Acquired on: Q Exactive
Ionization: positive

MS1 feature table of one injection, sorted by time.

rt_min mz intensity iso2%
4.75 425.129 1.2e5 -
4.75 500.142 1.1e5 -
4.75 339.150 8.9e4 -
4.75 187.108 8.9e4 -
4.75 600.240 8.6e4 -
4.75 183.076 8.3e4 -
4.75 472.110 8.1e4 -
4.75 581.200 7.9e4 -
4.75 234.061 7.6e4 -
4.75 484.146 7.5e4 -
4.75 568.131 6.7e4 -
4.75 383.217 6.1e4 -
4.78 559.148 1.2e5 -
4.78 127.050 1.1e5 -
4.78 248.076 1.0e5 -
4.78 524.140 9.0e4 -
4.78 85.028 8.8e4 -
4.78 260.076 8.7e4 -
4.78 400.065 7.3e4 -
4.78 121.069 6.9e4 -
4.78 460.087 5.9e4 -
4.80 353.116 2.7e5 -
4.80 540.137 2.1e5 -
4.80 194.085 1.9e5 -
4.80 512.142 1.5e5 -
4.80 290.086 1.0e5 -
4.80 217.071 8.2e4 -
4.80 162.998 5.8e4 -
4.83 139.098 3.3e5 -
4.83 229.082 1.1e5 -
4.83 429.081 1.0e5 -
4.83 602.240 8.5e4 -
4.83 244.081 8.0e4 -
4.83 221.113 7.6e4 -
4.83 212.164 7.0e4 -
4.83 539.141 6.0e4 -
4.83 572.162 5.9e4 -
4.85 558.144 4.0e5 -
4.85 557.149 1.4e5 -
4.85 343.063 1.3e5 -
4.85 348.092 1.3e5 -
4.85 408.113 1.0e5 -
4.85 523.205 7.3e4 -
4.85 457.147 6.8e4 -
4.85 632.183 6.0e4 -
4.88 200.176 2.5e5 -
4.88 415.064 1.8e5 -
4.88 103.039 1.7e5 -
4.88 530.152 1.3e5 -
4.88 376.087 1.2e5 -
4.88 471.031 8.2e4 -
4.88 400.243 8.0e4 -
4.88 171.029 7.9e4 -
4.88 448.053 7.7e4 -
4.88 142.050 7.1e4 -
4.88 494.100 6.8e4 -
4.88 144.085 5.5e4 -
4.90 321.081 1.1e5 -
4.90 252.034 8.5e4 -
4.90 445.076 6.4e4 -
4.90 218.102 5.9e4 -
4.90 231.124 5.8e4 -
4.93 465.151 1.1e5 -
4.93 215.103 5.2e4 -
4.93 208.154 5.1e4 -
4.93 491.060 5.0e4 -
4.95 202.071 4.0e5 -
4.95 455.057 2.5e5 -
4.95 584.164 8.3e4 -
4.95 227.102 6.1e4 -
4.98 432.079 4.6e5 -
4.98 230.066 8.7e4 -
4.98 217.118 5.3e4 -
4.98 506.116 4.7e4 -
4.98 392.099 4.4e4 -
5.00 466.200 9.4e4 -
5.00 290.123 4.7e4 -
5.00 555.191 4.5e4 -
5.05 132.097 1.4e5 -
5.05 137.071 9.0e4 -
5.05 537.198 7.4e4 -
5.05 139.113 7.3e4 -
5.05 346.076 5.6e4 -
5.05 415.211 4.2e4 -
5.08 554.188 2.0e5 -
5.08 174.089 6.9e4 -
5.08 99.055 5.8e4 -
5.10 523.182 3.2e5 -
5.10 449.049 2.5e5 -
5.10 583.203 2.3e5 -
5.10 623.241 1.7e5 -
5.10 512.178 1.5e5 -
5.10 514.157 1.3e5 -
5.10 571.187 9.8e4 -
5.10 496.146 8.8e4 -
5.10 561.205 7.2e4 -
5.10 564.170 6.6e4 -
5.10 310.113 6.2e4 -
5.10 125.090 6.1e4 -
5.10 553.121 6.1e4 -
5.10 168.123 5.9e4 -
5.10 551.176 5.9e4 -
5.10 491.060 5.2e4 -
5.10 383.217 5.1e4 -
5.13 616.224 4.6e5 -
5.13 132.100 4.1e5 -
5.13 591.216 3.3e5 -
5.13 538.194 3.2e5 -
5.13 747.318 2.6e5 -
5.13 673.282 2.3e5 -
5.13 552.173 2.3e5 -
5.13 209.092 1.9e5 -
5.13 530.199 1.6e5 -
5.13 638.207 1.3e5 -
5.13 615.228 1.0e5 -
5.13 545.212 9.1e4 -
5.13 559.189 8.6e4 -
5.13 452.175 6.6e4 -
5.13 228.232 5.6e4 -
5.13 193.134 5.2e4 -
5.13 123.092 5.1e4 -
5.13 152.071 4.4e4 -
5.13 128.071 4.0e4 -
5.15 548.210 3.2e5 -
5.15 754.335 2.2e5 -
5.15 680.299 1.7e5 -
5.15 298.096 1.0e5 -
5.15 590.219 9.3e4 -
5.15 633.251 8.5e4 -
5.15 207.124 7.6e4 -
5.15 495.186 7.3e4 -
5.15 753.337 6.8e4 -
5.15 240.142 6.4e4 -
5.15 454.061 5.8e4 -
5.15 198.149 4.8e4 -
5.18 132.109 6.4e4 -
5.18 160.060 6.2e4 -
5.18 734.307 4.6e4 -
5.20 147.055 8.0e4 -
5.20 229.199 4.8e4 -
5.20 639.210 4.3e4 -
5.23 748.321 9.7e4 -
5.23 132.077 6.3e4 -
5.23 354.066 5.7e4 -
5.23 722.309 5.3e4 -
5.23 217.107 5.1e4 -
5.23 296.097 5.0e4 -
5.23 134.109 5.0e4 -
5.23 600.194 4.8e4 -
5.25 566.188 7.1e4 -
5.25 123.100 5.8e4 -
5.25 468.134 5.1e4 -
5.25 262.159 4.7e4 -
5.25 155.107 4.6e4 -
5.28 337.160 7.6e4 -
5.28 755.338 6.2e4 -
5.28 218.066 5.5e4 -
5.28 414.069 5.2e4 -
5.28 99.055 5.0e4 -
5.28 137.059 4.6e4 -
5.30 746.323 7.3e4 -
5.30 169.061 6.9e4 -
5.30 180.095 5.3e4 -
5.33 166.097 1.7e5 -
5.33 473.264 7.7e4 -
5.33 105.954 5.6e4 -
5.38 193.143 5.2e4 -
5.38 371.315 4.9e4 -
5.38 144.175 4.6e4 -
5.38 343.113 4.4e4 -
5.40 88.050 2.5e5 -
5.40 208.064 2.2e5 -
5.40 284.099 1.8e5 -
5.40 266.088 1.2e5 -
5.40 128.046 1.1e5 -
5.40 421.153 1.1e5 -
5.40 435.080 4.4e4 -
5.40 311.073 4.3e4 -
5.40 126.066 4.3e4 -
5.43 582.183 6.9e4 -
5.43 386.128 5.5e4 -
5.43 383.217 4.2e4 -
5.43 152.047 4.2e4 -
5.45 147.088 9.0e4 -
5.45 190.050 5.4e4 -
5.45 367.134 4.6e4 -
5.48 112.051 2.9e5 -
5.48 193.090 9.7e4 -
5.48 128.059 8.3e4 -
5.48 162.998 5.8e4 -
5.48 101.115 5.1e4 -
5.53 540.173 5.2e4 -
5.53 246.170 4.5e4 -
5.55 139.114 1.1e5 -
5.55 447.091 9.2e4 -
5.55 174.059 8.9e4 -
5.55 715.292 7.1e4 -
5.55 252.086 6.9e4 -
5.55 123.040 6.0e4 -
5.55 494.100 5.5e4 -
5.55 490.155 5.1e4 -
5.55 772.619 5.1e4 -
5.55 537.166 4.8e4 -
5.55 139.087 4.3e4 -
5.58 624.191 1.0e5 -
5.58 603.213 8.5e4 -
5.58 164.067 7.1e4 -
5.58 130.086 6.5e4 -
5.60 190.082 1.6e5 -
5.60 189.050 7.7e4 -
5.60 127.073 6.3e4 -
5.60 619.235 5.7e4 -
5.60 157.170 4.7e4 -
5.60 282.982 4.6e4 -
5.60 608.230 4.1e4 -
5.63 311.167 4.2e5 -
5.63 268.172 3.1e5 -
5.63 227.139 8.3e4 -
5.63 687.296 8.2e4 -
5.63 176.139 7.5e4 -
5.63 569.187 6.8e4 -
5.63 454.172 6.7e4 -
5.63 75.055 6.7e4 -
5.63 610.176 6.5e4 -
5.63 188.114 5.5e4 -
5.63 86.099 5.3e4 -
5.63 137.071 4.9e4 -
5.65 130.159 4.5e5 -
5.65 155.082 4.1e5 -
5.65 556.204 3.4e5 -
5.65 602.210 3.3e5 -
5.65 570.183 3.1e5 -
5.65 733.303 2.3e5 -
5.65 264.107 2.3e5 -
5.65 427.166 2.0e5 -
5.65 370.233 2.0e5 -
5.65 740.321 1.9e5 -
5.65 563.221 1.7e5 -
5.65 609.225 1.4e5 -
5.65 577.200 1.4e5 -
5.65 338.155 1.4e5 -
5.65 482.167 1.3e5 -
5.65 503.200 1.1e5 -
5.65 141.123 1.1e5 -
5.65 719.287 9.2e4 -
5.65 290.095 8.2e4 -
5.65 395.173 8.0e4 -
5.65 441.139 6.5e4 -
5.65 80.049 5.9e4 -
5.65 147.984 4.5e4 -
5.65 280.136 4.2e4 -
5.68 496.183 3.3e5 -
5.68 555.208 9.1e4 -
5.68 554.151 8.3e4 -
5.68 132.110 6.3e4 -
5.68 595.211 4.9e4 -
5.68 739.323 4.8e4 -
5.70 132.106 2.2e5 -
5.70 139.125 1.8e5 -
5.70 368.099 1.7e5 -
5.70 138.122 1.4e5 -
5.70 132.141 1.3e5 -
5.70 139.124 1.2e5 -
5.70 588.194 1.2e5 -
5.70 132.066 9.2e4 -
5.70 270.148 6.3e4 -
5.70 496.146 5.4e4 -
5.70 227.102 5.4e4 -
5.70 99.055 4.3e4 -
5.73 245.065 3.6e5 -
5.73 250.092 3.3e5 -
5.73 145.061 2.0e5 -
5.73 139.162 7.6e4 -
5.73 353.155 7.2e4 -
5.73 601.213 6.9e4 -
5.73 726.305 6.7e4 -
5.73 345.172 5.7e4 -
5.73 217.107 4.8e4 -
5.75 401.187 1.7e5 -
5.75 180.146 1.4e5 -
5.75 354.139 1.0e5 -
5.75 377.250 7.3e4 -
5.75 74.087 6.0e4 -
5.75 288.118 4.7e4 -
5.78 394.170 3.9e5 -
5.78 130.050 3.8e5 -
5.78 173.128 2.9e5 -
5.78 510.162 2.3e5 -
5.78 133.099 1.9e5 -
5.78 276.155 1.5e5 -
5.78 145.050 1.0e5 -
5.78 346.076 1.0e5 -
5.78 246.145 8.9e4 -
5.78 237.911 7.7e4 -
5.78 468.134 7.7e4 -
5.78 517.180 7.3e4 -
5.78 229.082 5.6e4 -
5.78 86.075 4.8e4 -
5.78 205.191 4.7e4 -
5.80 116.071 1.0e5 -
5.80 207.061 9.0e4 -
5.80 221.121 7.9e4 -
5.80 371.315 5.9e4 -
5.83 132.107 3.0e5 -
5.83 91.107 1.6e5 -
5.83 264.079 1.4e5 -
5.83 478.155 9.8e4 -
5.83 339.139 8.9e4 -
5.83 361.156 7.4e4 -
5.83 324.092 6.3e4 -
5.85 282.118 4.0e5 -
5.85 410.073 3.1e5 -
5.85 428.084 3.0e5 -
5.85 275.087 2.5e5 -
5.85 440.083 2.2e5 -
5.85 144.066 1.5e5 -
5.85 161.092 1.4e5 -
5.85 172.153 9.5e4 -
5.85 426.104 8.9e4 -
5.85 524.142 8.6e4 -
5.85 168.069 8.6e4 -
5.85 121.084 8.3e4 -
5.85 126.101 8.0e4 -
5.85 139.163 7.3e4 -
5.85 105.954 5.7e4 -
5.85 445.039 5.5e4 -
5.87 231.097 3.9e5 -
5.87 186.095 1.5e5 -
5.87 259.092 1.2e5 -
5.87 156.064 9.0e4 -
5.87 152.043 7.9e4 -
5.87 237.196 7.0e4 -
5.87 280.102 6.7e4 -
5.87 721.266 6.4e4 -
5.87 188.092 5.0e4 -
5.90 189.087 2.2e5 -
5.90 163.079 2.1e5 -
5.90 323.144 1.9e5 -
5.90 231.108 1.6e5 -
5.90 151.056 9.3e4 -
5.90 310.112 9.1e4 -
5.90 247.042 7.9e4 -
5.90 95.060 6.5e4 -
5.90 154.072 6.4e4 -
5.90 514.157 5.1e4 -
5.92 392.118 3.4e5 -
5.92 216.086 1.6e5 -
5.92 132.143 1.3e5 -
5.92 433.039 1.0e5 -
5.92 498.144 7.1e4 -
5.92 168.065 7.1e4 -
5.92 354.066 6.1e4 -
5.92 174.112 4.7e4 -
5.95 415.028 1.5e5 -
5.95 195.038 1.4e5 -
5.95 330.161 9.4e4 -
5.95 150.051 8.3e4 -
5.95 185.165 7.6e4 -
5.95 377.145 7.5e4 -
5.95 544.168 5.8e4 -
5.95 237.169 5.8e4 -
5.95 123.040 5.6e4 -
5.97 292.113 3.8e5 -
5.97 131.082 2.2e5 -
5.97 328.120 1.9e5 -
5.97 132.098 1.7e5 -
5.97 512.105 1.0e5 -
5.97 170.060 7.8e4 -
5.97 152.071 5.0e4 -
5.97 127.050 5.0e4 -
5.97 501.063 4.9e4 -
5.97 155.090 4.8e4 -
6.00 159.092 2.1e5 -
6.00 144.081 1.6e5 -
6.00 322.106 1.6e5 -
6.00 382.133 1.4e5 -
6.00 278.106 1.4e5 -
6.00 215.131 1.4e5 -
6.00 113.046 1.4e5 -
6.00 118.065 1.3e5 -
6.00 215.103 7.6e4 -
6.00 180.095 7.3e4 -
6.00 164.092 5.8e4 -
6.00 207.069 5.7e4 -
6.00 260.076 5.7e4 -
6.00 142.050 5.3e4 -
6.00 456.098 5.2e4 -
6.00 437.010 5.2e4 -
6.02 210.061 3.7e5 -
6.02 86.060 1.3e5 -
6.02 132.081 1.2e5 -
6.02 198.104 8.7e4 -
6.02 542.135 7.9e4 -
6.02 126.066 7.4e4 -
6.02 418.140 7.1e4 -
6.02 155.045 5.8e4 -
6.02 150.010 5.8e4 -
6.02 281.134 5.6e4 -
6.02 125.090 5.6e4 -
6.05 156.066 2.3e5 -
